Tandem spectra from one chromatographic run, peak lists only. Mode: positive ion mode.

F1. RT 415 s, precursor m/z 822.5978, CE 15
88.0384 673
120.0819 680
136.0763 999
148.8134 757
514.3625 778
688.3516 662
721.0095 831
758.3982 683
780.3940 641
812.9022 704

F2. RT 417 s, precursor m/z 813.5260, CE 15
68.9033 501
72.0242 999
123.1068 624
184.0738 628
484.7336 844
695.8798 481
697.0572 488
769.2834 419
777.3917 452
778.6307 441

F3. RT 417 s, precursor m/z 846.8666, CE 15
120.0825 533
553.3056 388
698.4972 429
723.9674 689
745.7772 999
748.3870 660
786.0089 751
787.6024 495
807.5762 446
829.4224 743

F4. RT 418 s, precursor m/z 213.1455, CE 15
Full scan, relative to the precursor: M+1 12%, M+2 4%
53.0270 999
83.9291 571
95.9734 628
96.9630 828
113.9665 856
132.9062 799
135.0167 799
137.1370 654
168.9804 742
213.1489 542

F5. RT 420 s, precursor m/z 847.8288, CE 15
780.0402 946
791.3222 502
791.9631 999
794.3027 495
796.9535 314
807.8979 299
810.8152 297
829.9890 422
833.6400 373
842.6674 551

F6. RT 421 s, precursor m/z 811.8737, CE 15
84.0439 217
184.0714 796
328.9096 999
362.4474 252
363.7888 261
452.7496 225
599.3834 197
735.6409 180
737.4935 237
790.8232 301

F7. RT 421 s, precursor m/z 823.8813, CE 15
84.0834 754
130.0644 681
171.1472 572
183.1473 591
403.7194 654
689.3389 645
698.8643 572
767.6363 872
773.3830 618
817.4363 999

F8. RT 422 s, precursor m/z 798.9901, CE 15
129.0668 512
541.2681 570
589.4135 520
668.6459 561
669.5374 652
672.5455 586
763.7614 999
773.9906 619
778.6429 768
787.7491 702

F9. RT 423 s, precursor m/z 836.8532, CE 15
170.0916 163
184.0747 161
198.9477 999
606.3339 115
655.3304 111
694.0540 111
760.2198 224
810.5974 187
813.2214 254
833.3923 102

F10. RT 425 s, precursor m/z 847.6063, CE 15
70.0572 321
90.8637 362
724.3647 377
737.8737 310
785.4641 999
802.1068 491
811.4418 523
832.1017 462
842.6183 416
843.6140 487

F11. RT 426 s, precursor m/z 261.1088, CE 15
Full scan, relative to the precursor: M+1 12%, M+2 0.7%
108.9561 999
129.9035 70
130.9174 116
132.9034 128
133.9135 169
151.9248 94
158.9676 186
164.9016 66
178.9066 74
202.8266 74

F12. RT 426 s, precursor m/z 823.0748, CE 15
223.2590 581
233.1866 999
608.9786 207
631.6932 272
735.3852 176
741.3998 297
751.8618 250
782.7720 220
790.8171 250
801.9947 201

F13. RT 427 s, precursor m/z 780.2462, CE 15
119.0996 999
184.0737 165
359.3197 61
436.2130 89
568.9623 135
744.3649 70
750.3404 136
762.1978 63
763.2177 90
763.9199 66

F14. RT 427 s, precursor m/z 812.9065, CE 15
184.0707 999
184.0758 980
538.8400 582
550.0490 441
635.3298 471
660.9938 398
665.0109 506
719.5297 441
749.1904 735
765.5440 729

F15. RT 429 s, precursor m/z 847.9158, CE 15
57.0802 360
71.0166 326
724.3942 385
779.3353 408
807.7829 320
824.4014 364
829.0829 999
842.8774 322
843.6986 671
845.7341 863

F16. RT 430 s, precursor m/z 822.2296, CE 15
181.9395 999
598.9604 450
691.4572 318
734.9318 370
739.2654 350
747.8812 406
758.6420 402
759.0986 486
807.5978 446
819.9631 338

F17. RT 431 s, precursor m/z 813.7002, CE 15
125.0002 231
184.0739 999
277.1358 177
733.6299 148
743.0432 158
772.5893 166
775.5159 145
776.4069 188
780.2192 199
804.4736 207

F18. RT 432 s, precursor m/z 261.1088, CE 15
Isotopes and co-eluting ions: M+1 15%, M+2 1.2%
62.0542 999
70.8784 579
74.9214 806
75.0043 526
81.8915 599
97.0129 579
97.0852 513
109.1380 679
121.0201 653
124.0233 666

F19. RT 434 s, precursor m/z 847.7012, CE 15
183.0746 888
226.1207 679
345.9845 913
537.3071 999
575.7846 679
601.5573 777
679.3235 715
716.8866 814
807.4056 876
823.7142 839

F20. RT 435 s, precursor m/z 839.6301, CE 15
257.0955 423
270.1459 684
649.8259 456
662.8773 640
688.8420 662
755.3799 999
765.0381 890
780.7606 423
799.2430 782
804.5048 445

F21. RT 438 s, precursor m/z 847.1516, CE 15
231.1047 598
608.6324 310
663.3666 414
726.6118 999
783.1014 384
810.0144 523
812.7266 628
823.8497 541
831.1104 454
843.1629 559

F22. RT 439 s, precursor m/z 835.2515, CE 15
186.0754 418
288.8423 384
331.7150 410
488.9061 393
601.0962 529
683.5576 999
698.3157 435
718.8491 376
793.7855 384
826.5356 768

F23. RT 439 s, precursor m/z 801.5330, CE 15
314.2020 233
555.2414 267
642.3215 369
723.1770 999
739.1234 380
770.7306 596
789.1495 346
790.6470 250
791.2732 511
796.0347 760

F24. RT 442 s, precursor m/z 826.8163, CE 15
164.1629 317
224.1219 999
233.1279 366
331.1755 310
416.7531 366
492.5533 478
503.2611 360
541.9197 292
810.4359 286
815.4600 497

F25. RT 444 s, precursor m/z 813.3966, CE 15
84.0440 190
120.0841 271
184.0714 999
185.0758 164
317.1593 228
599.9713 137
673.8535 137
719.4329 139
745.7666 215
782.0624 137

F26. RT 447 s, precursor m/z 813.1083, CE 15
184.0738 999
199.1395 793
222.7724 84
258.7977 197
264.1050 84
444.7439 118
615.1248 168
650.2855 118
668.6913 211
707.7361 106

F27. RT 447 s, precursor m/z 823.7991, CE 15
110.0710 989
697.8610 529
737.1320 646
751.6212 500
757.3354 490
772.0766 539
777.6118 911
781.7480 725
789.1739 617
794.8262 999

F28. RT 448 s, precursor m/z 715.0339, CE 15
205.1116 236
333.1776 298
376.3475 354
425.7635 319
624.3304 298
635.3284 541
651.8274 340
673.7477 638
693.5261 999
711.1786 409

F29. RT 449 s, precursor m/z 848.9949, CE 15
77.0561 327
225.2720 289
245.8320 256
332.2789 335
543.4777 999
655.2250 406
687.7295 311
718.6618 653
820.4190 287
847.0911 373

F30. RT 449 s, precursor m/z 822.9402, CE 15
70.0656 541
462.0687 605
553.7795 999
557.4471 888
614.9836 525
660.2085 686
693.4077 494
716.3425 515
775.7369 555
803.0377 747

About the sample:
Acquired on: Waters SYNAPT G2-S
